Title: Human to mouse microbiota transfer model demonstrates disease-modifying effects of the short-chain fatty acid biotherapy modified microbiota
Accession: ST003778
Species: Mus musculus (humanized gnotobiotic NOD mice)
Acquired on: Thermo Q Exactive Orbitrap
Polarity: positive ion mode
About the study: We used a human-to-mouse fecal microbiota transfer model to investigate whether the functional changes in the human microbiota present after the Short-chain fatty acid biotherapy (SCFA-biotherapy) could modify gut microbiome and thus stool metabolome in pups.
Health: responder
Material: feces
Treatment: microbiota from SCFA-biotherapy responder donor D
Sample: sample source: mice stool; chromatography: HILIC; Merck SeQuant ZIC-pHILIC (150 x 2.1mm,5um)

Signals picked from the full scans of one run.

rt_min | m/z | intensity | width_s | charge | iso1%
19.75 | 212.1187 | 1.1e6 | 27 | - | -
19.77 | 280.1397 | 1.9e6 | 35 | - | -
19.77 | 345.1815 | 1.7e6 | 26 | - | -
19.77 | 273.1569 | 1.2e6 | 18 | - | -
19.78 | 409.1970 | 1.9e6 | 38 | - | -
19.78 | 254.1869 | 1.1e6 | 44 | - | -
19.83 | 148.0971 | 4.4e6 | 92 | - | -
19.83 | 231.1344 | 1.2e6 | 19 | - | -
19.84 | 267.1709 | 3.5e6 | 43 | - | -
19.88 | 188.1763 | 4.0e6 | 350 | - | -
19.88 | 131.1181 | 2.2e6 | 20 | - | -
19.88 | 274.1402 | 1.8e6 | 25 | - | -
19.88 | 327.1678 | 1.1e6 | 15 | - | -
19.89 | 423.2282 | 1.1e6 | 28 | - | -
19.91 | 260.1973 | 2.2e6 | 18 | 1 | 18
19.92 | 326.2079 | 1.7e6 | 38 | - | -
19.97 | 248.1429 | 1.6e6 | 28 | - | -
19.97 | 290.1506 | 1.2e6 | 28 | - | -
19.99 | 146.1371 | 5.2e6 | 28 | - | -
19.99 | 145.1204 | 3.9e6 | 15 | - | -
19.99 | 128.1072 | 3.4e6 | 38 | - | -
19.99 | 136.0971 | 2.8e6 | 35 | - | -
19.99 | 147.1131 | 2.4e6 | 29 | - | -
19.99 | 167.1183 | 2.1e6 | 63 | - | -
19.99 | 428.2149 | 1.4e6 | 28 | 1 | 32
19.99 | 260.1494 | 1.2e6 | 41 | - | -
19.99 | 284.1975 | 1.2e6 | 28 | - | -
19.99 | 265.1550 | 9.6e5 | 50 | - | -
20.00 | 271.1656 | 2.2e6 | 38 | 1 | 15
20.00 | 207.1135 | 1.6e6 | 28 | - | -
20.00 | 407.2296 | 1.4e6 | 28 | - | -
20.00 | 253.1750 | 1.3e6 | 21 | - | -
20.00 | 308.1974 | 1.2e6 | 38 | - | -
20.00 | 255.1458 | 1.2e6 | 18 | - | -
20.00 | 231.1708 | 1.1e6 | 19 | - | -
20.11 | 435.2603 | 1.2e6 | 24 | - | -
20.11 | 179.5944 | 1.0e6 | 16 | - | -
20.11 | 267.1344 | 9.9e5 | 27 | - | -
20.13 | 206.1393 | 2.1e6 | 38 | 1 | 22
20.13 | 405.2503 | 1.2e6 | 22 | - | -
20.13 | 350.1715 | 1.0e6 | 23 | - | -
20.15 | 274.2131 | 4.9e6 | 19 | 1 | 15
20.15 | 266.1606 | 2.7e6 | 21 | - | -
20.15 | 138.1120 | 2.3e6 | 16 | - | -
20.16 | 370.2333 | 1.8e6 | 19 | 1 | 23
20.18 | 348.1921 | 2.3e6 | 26 | - | -
20.18 | 537.2453 | 1.6e6 | 18 | - | -
20.18 | 362.2015 | 1.3e6 | 23 | - | -
20.19 | 393.1696 | 2.8e6 | 24 | - | -
20.19 | 310.1711 | 2.1e6 | 39 | - | -
20.19 | 338.2075 | 1.7e6 | 32 | - | -
20.19 | 381.2499 | 1.2e6 | 12 | - | -
20.21 | 380.1820 | 4.2e6 | 22 | - | -
20.21 | 215.6554 | 2.7e6 | 13 | 2 | 29
20.21 | 248.6354 | 1.1e6 | 15 | 2 | 41
20.21 | 374.2044 | 1.1e6 | 18 | - | -
20.21 | 387.1886 | 1.1e6 | 17 | - | -
20.21 | 246.1342 | 1.0e6 | 25 | - | -
20.22 | 357.2215 | 1.4e6 | 21 | - | -
20.22 | 303.1673 | 1.2e6 | 11 | - | -
20.22 | 295.1659 | 1.1e6 | 34 | - | -
20.24 | 449.2403 | 3.4e6 | 18 | 1 | 28
20.26 | 465.2717 | 4.3e6 | 13 | 1 | 27
20.26 | 393.2232 | 1.7e6 | 35 | - | -
20.26 | 306.1816 | 1.2e6 | 22 | - | -
20.27 | 282.1817 | 5.2e6 | 25 | 1 | 17
20.27 | 197.1292 | 4.9e6 | 21 | - | -
20.27 | 256.1659 | 2.0e6 | 28 | - | -
20.29 | 295.1847 | 1.3e6 | 22 | - | -
20.29 | 352.1870 | 1.0e6 | 9 | - | -
20.30 | 336.1920 | 2.1e6 | 17 | - | -
20.30 | 310.1884 | 1.1e6 | 5 | - | -
20.30 | 286.1764 | 1.1e6 | 14 | - | -
20.32 | 264.1712 | 2.6e6 | 27 | - | -
20.32 | 137.1076 | 1.8e6 | 31 | - | -
20.33 | 398.1929 | 3.6e6 | 18 | - | -
20.33 | 228.1338 | 2.6e6 | 21 | - | -
20.33 | 155.1180 | 1.4e6 | 25 | - | -
20.35 | 151.6769 | 3.0e6 | 8 | - | -
20.35 | 276.7284 | 1.6e6 | 23 | - | -
20.37 | 366.2022 | 1.3e6 | 14 | - | -
20.37 | 367.1866 | 1.2e6 | 10 | - | -
20.37 | 381.1855 | 1.1e6 | 15 | - | -
20.38 | 151.5757 | 5.1e6 | 9 | - | -
20.38 | 292.1513 | 3.7e6 | 21 | 2 | 57
20.38 | 199.1808 | 1.7e6 | 17 | - | -
20.40 | 151.6528 | 3.5e6 | 17 | - | -
20.40 | 341.1711 | 2.0e6 | 11 | - | -
20.40 | 128.9538 | 1.6e6 | 121 | - | -
20.40 | 387.2493 | 1.1e6 | 136 | - | -
20.40 | 129.1263 | 9.8e5 | 6 | - | -
20.41 | 391.2343 | 3.0e6 | 14 | - | -
20.41 | 322.1765 | 1.8e6 | 44 | - | -
20.41 | 224.1764 | 1.6e6 | 13 | - | -
20.41 | 343.2058 | 1.3e6 | 29 | - | -
20.41 | 331.1478 | 1.1e6 | 10 | - | -
20.41 | 162.9295 | 1.1e6 | 139 | - | -
20.43 | 312.1918 | 4.1e6 | 24 | - | -
20.43 | 128.6230 | 2.8e6 | 13 | - | -
20.43 | 114.1277 | 1.4e6 | 13 | - | -
20.43 | 365.2396 | 1.2e6 | 10 | - | -
20.44 | 338.2211 | 4.1e6 | 9 | - | -
20.44 | 152.1516 | 2.5e6 | 10 | - | -
20.44 | 200.1892 | 2.3e6 | 9 | - | -
20.44 | 364.2450 | 2.2e6 | 11 | - | -
20.44 | 373.1746 | 1.7e6 | 25 | - | -
20.44 | 326.1717 | 1.5e6 | 16 | - | -
20.44 | 143.6095 | 1.4e6 | 10 | - | -
20.44 | 305.1498 | 1.4e6 | 22 | - | -
20.44 | 199.1449 | 1.3e6 | 12 | - | -
20.44 | 355.1866 | 1.1e6 | 27 | - | -
20.44 | 288.2289 | 1.0e6 | 12 | - | -
20.46 | 341.2630 | 4.9e6 | 176 | - | -
20.46 | 245.1864 | 3.0e6 | 14 | - | -
20.46 | 276.1702 | 1.6e6 | 22 | - | -
20.46 | 475.3263 | 1.3e6 | 62 | - | -
20.46 | 425.2138 | 1.2e6 | 58 | - | -
20.46 | 92.0426 | 1.0e6 | 16 | - | -
20.48 | 454.3476 | 4.7e6 | 253 | - | -
20.48 | 151.5803 | 4.4e6 | 8 | - | -
20.48 | 162.6172 | 1.8e6 | 8 | - | -
20.48 | 374.2373 | 1.7e6 | 29 | - | -
20.48 | 316.1997 | 1.2e6 | 9 | - | -
20.49 | 123.0406 | 3.5e6 | 370 | - | -
20.49 | 163.1079 | 2.9e6 | 19 | - | -
20.49 | 445.2413 | 2.8e6 | 11 | - | -
20.49 | 355.2340 | 1.2e6 | 24 | - | -
20.51 | 356.1818 | 3.4e6 | 21 | - | -
20.51 | 149.1076 | 1.6e6 | 37 | - | -
20.52 | 296.1609 | 2.4e6 | 11 | - | -
20.54 | 97.9915 | 4.7e6 | 195 | - | -
20.54 | 421.2449 | 1.8e6 | 12 | - | -
20.54 | 242.1501 | 1.7e6 | 13 | - | -
20.54 | 228.1436 | 1.0e6 | 11 | - | -
20.55 | 271.0929 | 1.2e6 | 170 | - | -
20.55 | 201.1237 | 1.1e6 | 24 | - | -
20.55 | 145.6213 | 1.0e6 | 8 | - | -
20.57 | 237.1241 | 1.0e6 | 6 | - | -
20.58 | 437.2037 | 2.9e6 | 12 | - | -
20.58 | 384.2122 | 2.1e6 | 31 | - | -
20.58 | 179.1181 | 1.7e6 | 15 | - | -
20.58 | 293.1608 | 1.4e6 | 25 | - | -
20.58 | 366.2027 | 1.1e6 | 15 | - | -
20.60 | 153.1026 | 2.9e6 | 25 | - | -
20.60 | 327.1917 | 2.8e6 | 17 | - | -
20.60 | 217.1551 | 2.0e6 | 16 | - | -
20.60 | 451.2558 | 1.9e6 | 12 | - | -
20.60 | 104.0997 | 1.3e6 | 12 | - | -
20.60 | 576.2553 | 1.1e6 | 15 | - | -
20.60 | 272.1722 | 1.0e6 | 10 | - | -
20.62 | 151.6461 | 4.9e6 | 5 | - | -
20.62 | 383.2285 | 3.9e6 | 12 | - | -
20.62 | 240.1434 | 1.7e6 | 25 | - | -
20.62 | 219.1707 | 1.6e6 | 17 | - | -
20.62 | 104.1182 | 1.3e6 | 10 | - | -
20.63 | 104.1136 | 1.0e6 | 9 | - | -
20.65 | 377.2188 | 4.7e6 | 13 | 1 | 25
20.65 | 315.1551 | 2.3e6 | 49 | - | -
20.65 | 324.1919 | 2.1e6 | 35 | - | -
20.65 | 191.1393 | 1.0e6 | 20 | - | -
20.65 | 104.0962 | 1.0e6 | 14 | - | -
20.66 | 379.2341 | 1.1e6 | 22 | - | -
20.66 | 359.1631 | 9.9e5 | 19 | - | -
20.68 | 407.2293 | 2.8e6 | 15 | - | -
20.68 | 345.1657 | 1.4e6 | 31 | - | -
20.68 | 369.2139 | 1.0e6 | 9 | - | -
20.70 | 341.2190 | 4.8e6 | 13 | 1 | 22
20.70 | 310.1768 | 2.5e6 | 19 | - | -
20.70 | 316.1864 | 1.9e6 | 15 | - | -
20.70 | 288.1644 | 1.2e6 | 10 | - | -
20.71 | 236.1498 | 2.0e6 | 36 | - | -
20.71 | 251.1394 | 1.7e6 | 16 | - | -
20.71 | 274.1399 | 1.5e6 | 25 | - | -
20.71 | 481.2148 | 1.3e6 | 20 | - | -
20.71 | 290.2079 | 1.0e6 | 56 | - | -
20.73 | 281.1503 | 1.5e6 | 22 | 1 | 24
20.73 | 104.0939 | 1.5e6 | 10 | - | -
20.73 | 104.1144 | 1.4e6 | 11 | - | -
20.73 | 299.1792 | 1.1e6 | 14 | - | -
20.73 | 159.6234 | 1.0e6 | 10 | - | -
20.74 | 132.1215 | 3.7e6 | 17 | - | -
20.76 | 416.2043 | 3.5e6 | 16 | 1 | 22
20.76 | 265.1765 | 2.8e6 | 21 | - | -
20.76 | 355.2065 | 1.1e6 | 24 | - | -
20.76 | 409.2447 | 9.9e5 | 22 | - | -
20.77 | 258.1557 | 3.5e6 | 21 | - | -
20.79 | 332.1693 | 1.4e6 | 22 | - | -
20.81 | 411.2359 | 3.0e6 | 13 | 1 | 25
20.81 | 249.1453 | 1.1e6 | 21 | - | -
20.82 | 249.1815 | 2.0e6 | 14 | - | -
20.82 | 120.1022 | 1.7e6 | 23 | - | -
20.84 | 147.1132 | 2.5e6 | 21 | - | -
20.84 | 316.1617 | 2.2e6 | 24 | - | -
20.84 | 200.1400 | 2.0e6 | 22 | - | -
20.84 | 250.1557 | 2.0e6 | 21 | - | -
20.84 | 272.1973 | 1.9e6 | 32 | 1 | 17
20.85 | 371.1815 | 1.6e6 | 53 | - | -
20.85 | 165.1027 | 1.2e6 | 72 | - | -
20.88 | 413.2521 | 2.6e6 | 15 | - | -
20.88 | 355.2345 | 2.2e6 | 13 | - | -
20.88 | 289.1663 | 1.1e6 | 25 | - | -
20.90 | 401.2410 | 5.0e6 | 10 | - | -
20.90 | 431.2615 | 2.0e6 | 17 | 1 | 25
20.92 | 283.1656 | 2.9e6 | 32 | - | -
20.92 | 287.6696 | 2.7e6 | 19 | - | -
20.93 | 382.1976 | 4.4e6 | 22 | 1 | 19
20.93 | 347.1822 | 4.3e6 | 15 | 1 | 16
20.93 | 123.0919 | 3.0e6 | 38 | - | -
20.93 | 352.1870 | 2.6e6 | 25 | - | -
20.93 | 280.1660 | 2.4e6 | 19 | - | -
20.93 | 370.1977 | 2.2e6 | 32 | - | -
20.95 | 415.2063 | 3.9e6 | 27 | - | -
20.95 | 323.1597 | 1.6e6 | 15 | 1 | 26
20.95 | 301.1880 | 1.3e6 | 17 | - | -
20.95 | 255.6558 | 1.1e6 | 16 | 2 | 50
20.96 | 270.1442 | 2.3e6 | 19 | - | -
20.96 | 399.1753 | 1.4e6 | 22 | - | -
20.96 | 527.2356 | 1.4e6 | 10 | 1 | 33
20.98 | 206.1588 | 2.9e6 | 14 | - | -
20.98 | 318.1748 | 1.5e6 | 19 | - | -
20.99 | 274.2130 | 3.6e6 | 13 | 1 | 14
20.99 | 266.1497 | 3.4e6 | 12 | 1 | 13
20.99 | 362.2041 | 3.1e6 | 14 | 1 | 25
20.99 | 224.1405 | 2.0e6 | 14 | - | -
20.99 | 341.1710 | 1.9e6 | 23 | - | -
20.99 | 150.1129 | 1.4e6 | 24 | - | -
21.01 | 130.0866 | 2.2e6 | 35 | - | -
21.01 | 327.2038 | 2.1e6 | 10 | - | -
21.01 | 402.2212 | 1.4e6 | 15 | - | -
21.01 | 391.2154 | 9.8e5 | 9 | - | -
21.03 | 134.1178 | 2.1e6 | 23 | - | -
21.03 | 458.2236 | 1.6e6 | 24 | - | -
21.03 | 303.1685 | 1.5e6 | 19 | - | -
21.03 | 138.1120 | 1.3e6 | 11 | - | -
21.03 | 156.1499 | 1.1e6 | 98 | - | -
21.03 | 417.2460 | 1.0e6 | 15 | - | -
21.03 | 228.1700 | 1.0e6 | 21 | - | -
21.04 | 343.1868 | 3.9e6 | 22 | - | -
21.04 | 301.1394 | 3.4e6 | 19 | 1 | 21
21.04 | 384.2259 | 2.6e6 | 16 | 1 | 24
21.04 | 373.1972 | 2.1e6 | 13 | - | -
21.04 | 235.1658 | 9.7e5 | 15 | - | -
21.06 | 224.1306 | 2.6e6 | 17 | - | -
21.06 | 262.1556 | 2.1e6 | 32 | 1 | 24
21.07 | 297.1449 | 1.7e6 | 20 | 1 | 22
21.07 | 233.1500 | 9.6e5 | 24 | - | -
21.09 | 209.1291 | 3.6e6 | 22 | 1 | 16
21.09 | 429.2465 | 2.9e6 | 20 | - | -
21.10 | 325.1882 | 1.5e6 | 19 | 1 | 29
21.10 | 254.6481 | 9.6e5 | 17 | - | -
21.15 | 366.1857 | 2.9e6 | 21 | 1 | 30
21.15 | 327.1555 | 9.6e5 | 38 | - | -
21.17 | 374.1927 | 4.3e6 | 13 | - | -
21.17 | 284.1605 | 1.0e6 | 25 | - | -
21.20 | 278.1504 | 4.9e6 | 18 | 1 | 21
21.20 | 340.1874 | 3.3e6 | 16 | 1 | 17
21.20 | 244.1658 | 2.5e6 | 17 | - | -
21.20 | 239.1196 | 1.0e6 | 8 | - | -
21.21 | 166.1078 | 1.7e6 | 40 | - | -
21.21 | 92.0707 | 1.7e6 | 26 | - | -
21.21 | 324.1561 | 1.5e6 | 14 | 1 | 23
21.21 | 375.1969 | 1.0e6 | 13 | - | -
21.23 | 398.1925 | 2.5e6 | 30 | 1 | 24
21.23 | 347.1938 | 2.3e6 | 19 | - | -
21.23 | 383.1943 | 2.1e6 | 20 | - | -
21.23 | 425.1919 | 2.0e6 | 24 | - | -
21.23 | 386.1921 | 2.0e6 | 19 | 1 | 18
21.23 | 106.0864 | 1.6e6 | 23 | - | -
21.23 | 330.1674 | 1.5e6 | 8 | - | -
21.23 | 317.0976 | 1.5e6 | 17 | - | -
21.23 | 312.1643 | 1.5e6 | 14 | - | -
21.23 | 273.1568 | 1.1e6 | 17 | - | -
21.23 | 166.0901 | 1.0e6 | 132 | - | -
21.24 | 136.0972 | 4.2e6 | 20 | - | -
21.24 | 221.1501 | 2.1e6 | 14 | - | -
21.24 | 265.1123 | 1.3e6 | 32 | - | -
21.26 | 368.1818 | 2.0e6 | 16 | 1 | 36
21.26 | 274.1765 | 1.2e6 | 19 | - | -
21.28 | 275.1509 | 2.1e6 | 20 | - | -
21.28 | 303.2025 | 1.3e6 | 10 | - | -
21.29 | 417.1865 | 2.6e6 | 18 | 1 | 25
21.29 | 359.1817 | 2.3e6 | 27 | 1 | 29
21.29 | 404.2027 | 1.8e6 | 12 | - | -
21.31 | 97.9915 | 5.2e6 | 13 | - | -
21.31 | 163.1082 | 3.4e6 | 14 | - | -
21.31 | 335.1723 | 1.7e6 | 30 | - | -
21.31 | 437.2252 | 1.5e6 | 14 | 1 | 19
21.31 | 296.1609 | 1.3e6 | 21 | - | -
21.35 | 260.1974 | 2.7e6 | 12 | - | -
21.35 | 252.1347 | 2.5e6 | 12 | - | -
21.35 | 331.1499 | 1.4e6 | 18 | - | -
21.35 | 442.1993 | 1.3e6 | 11 | - | -
21.35 | 188.1400 | 1.2e6 | 20 | - | -
21.37 | 327.2033 | 2.8e6 | 20 | 1 | 21
21.37 | 191.1397 | 2.1e6 | 12 | - | -
21.37 | 287.2446 | 1.7e6 | 83 | - | -
21.37 | 360.1785 | 1.7e6 | 8 | - | -
21.37 | 235.1657 | 9.6e5 | 12 | - | -
21.39 | 437.1404 | 1.5e6 | 17 | - | -
21.39 | 214.1554 | 1.3e6 | 17 | - | -
21.40 | 407.2030 | 1.0e6 | 11 | - | -
21.40 | 341.1342 | 1.0e6 | 13 | - | -
21.42 | 195.1135 | 2.0e6 | 33 | - | -
21.42 | 357.1657 | 9.9e5 | 21 | - | -
21.43 | 236.1763 | 2.7e6 | 26 | 1 | 18
21.43 | 115.0868 | 1.5e6 | 13 | - | -
21.45 | 116.0708 | 4.9e6 | 14 | 1 | 6
21.45 | 285.1449 | 2.8e6 | 66 | - | -
21.45 | 364.1799 | 2.7e6 | 17 | - | -
21.45 | 465.2095 | 1.0e6 | 25 | - | -
21.46 | 141.1138 | 1.5e6 | 78 | - | -
21.48 | 259.1407 | 1.8e6 | 15 | - | -
21.50 | 132.1022 | 1.5e6 | 26 | - | -
21.53 | 177.1236 | 1.0e6 | 15 | - | -
21.54 | 360.1651 | 3.8e6 | 30 | 1 | 18
21.54 | 389.1924 | 1.9e6 | 16 | - | -
21.54 | 318.1773 | 1.6e6 | 24 | - | -
21.54 | 381.1874 | 1.3e6 | 22 | - | -
21.54 | 242.1616 | 1.3e6 | 14 | - | -
21.54 | 406.1333 | 1.2e6 | 15 | - | -
21.56 | 399.1884 | 3.9e6 | 17 | 1 | 18
21.56 | 139.0182 | 3.5e6 | 507 | - | -
21.56 | 197.1291 | 3.5e6 | 27 | - | -
21.56 | 164.1286 | 3.4e6 | 19 | 1 | 10
21.56 | 229.1662 | 2.0e6 | 17 | - | -
21.56 | 194.1392 | 1.3e6 | 15 | - | -
21.56 | 237.1240 | 1.2e6 | 27 | - | -
21.57 | 238.1356 | 3.0e6 | 12 | 2 | 21
21.57 | 329.1522 | 2.1e6 | 15 | 1 | 29
21.57 | 393.1877 | 1.4e6 | 22 | 1 | 22
21.57 | 311.1415 | 1.1e6 | 15 | - | -
21.59 | 97.9915 | 4.6e6 | 30 | - | -
21.62 | 407.1295 | 4.7e6 | 16 | 1 | 20
21.62 | 454.2039 | 1.6e6 | 33 | - | -
21.62 | 273.1568 | 1.1e6 | 16 | 1 | 14
21.64 | 343.1983 | 3.4e6 | 15 | 1 | 18
21.64 | 276.1560 | 2.4e6 | 56 | - | -
21.64 | 354.1817 | 2.0e6 | 58 | - | -
21.64 | 375.1755 | 1.1e6 | 38 | - | -
21.65 | 252.1346 | 3.7e6 | 13 | 1 | 12
21.65 | 122.0813 | 2.4e6 | 23 | - | -
21.69 | 130.0866 | 3.3e6 | 14 | 1 | 10
21.69 | 167.1184 | 2.6e6 | 18 | - | -
21.69 | 423.1984 | 2.0e6 | 13 | 1 | 20
21.69 | 274.1398 | 1.8e6 | 37 | - | -
21.70 | 181.1341 | 3.8e6 | 21 | - | -
21.70 | 146.1656 | 1.6e6 | 86 | - | -
21.70 | 211.1447 | 1.6e6 | 18 | 1 | 15
21.70 | 254.1503 | 1.4e6 | 17 | - | -
21.70 | 260.1495 | 1.1e6 | 22 | - | -
21.72 | 144.1023 | 1.4e6 | 16 | 1 | 14
21.73 | 481.2034 | 1.3e6 | 16 | 1 | 27
21.80 | 376.1720 | 5.1e6 | 17 | 1 | 19
21.80 | 162.0765 | 4.4e6 | 32 | - | -
21.80 | 152.0921 | 2.7e6 | 26 | 1 | 7
21.80 | 175.1447 | 1.3e6 | 16 | - | -
21.80 | 117.1025 | 1.1e6 | 19 | - | -
21.89 | 350.1644 | 4.1e6 | 16 | 1 | 18
21.89 | 453.1349 | 1.0e6 | 19 | - | -
21.94 | 219.1344 | 3.9e6 | 28 | 1 | 12
21.94 | 234.1342 | 3.3e6 | 37 | 1 | 13
21.99 | 97.9915 | 4.7e6 | 46 | - | -
22.00 | 321.1549 | 2.5e6 | 15 | 1 | 14
22.00 | 345.1468 | 1.5e6 | 17 | - | -
22.00 | 135.0919 | 1.3e6 | 45 | - | -
22.00 | 422.1281 | 1.2e6 | 18 | - | -
22.02 | 189.1351 | 2.5e6 | 19 | 1 | 10
22.05 | 423.1243 | 4.4e6 | 18 | - | -
22.08 | 215.1507 | 1.0e6 | 19 | - | -
22.10 | 439.1930 | 2.3e6 | 13 | 1 | 21
22.10 | 379.1714 | 1.3e6 | 21 | 1 | 23
22.10 | 424.1271 | 9.8e5 | 16 | - | -
22.11 | 275.1719 | 2.8e6 | 15 | 1 | 13
22.15 | 337.1722 | 5.2e6 | 14 | 1 | 17
22.16 | 147.1253 | 1.0e6 | 15 | - | -
22.19 | 169.0952 | 4.4e6 | 15 | 1 | 8
22.19 | 358.2009 | 2.6e6 | 16 | - | -
22.19 | 129.1025 | 2.6e6 | 18 | 1 | 12
22.21 | 319.1646 | 3.4e6 | 10 | - | -
22.21 | 155.1274 | 2.7e6 | 14 | - | -
22.21 | 191.1032 | 2.6e6 | 14 | 1 | 7
22.22 | 226.0869 | 1.3e6 | 15 | - | -
22.22 | 191.0772 | 1.2e6 | 17 | - | -
22.29 | 241.1189 | 1.0e6 | 30 | 1 | 14
22.54 | 204.1349 | 3.9e6 | 45 | 1 | 9
22.54 | 378.1764 | 3.8e6 | 45 | 1 | 19
22.80 | 90.0915 | 2.3e6 | 12 | - | -
22.93 | 292.1509 | 1.7e6 | 70 | 1 | 15
22.93 | 165.1028 | 1.2e6 | 49 | - | -
23.04 | 235.1084 | 9.9e5 | 54 | - | -
23.06 | 90.0915 | 5.1e6 | 21 | - | -
23.22 | 250.1293 | 1.5e6 | 53 | - | -
23.38 | 116.0708 | 1.2e6 | 33 | - | -
23.41 | 175.1036 | 2.3e6 | 24 | 1 | 6
23.43 | 176.1162 | 2.9e6 | 25 | - | -
23.43 | 386.2072 | 2.5e6 | 21 | - | -
23.43 | 175.1320 | 1.5e6 | 18 | - | -
23.43 | 146.1292 | 1.3e6 | 43 | - | -
23.43 | 130.0978 | 1.1e6 | 23 | - | -
23.44 | 175.0937 | 2.6e6 | 7 | - | -
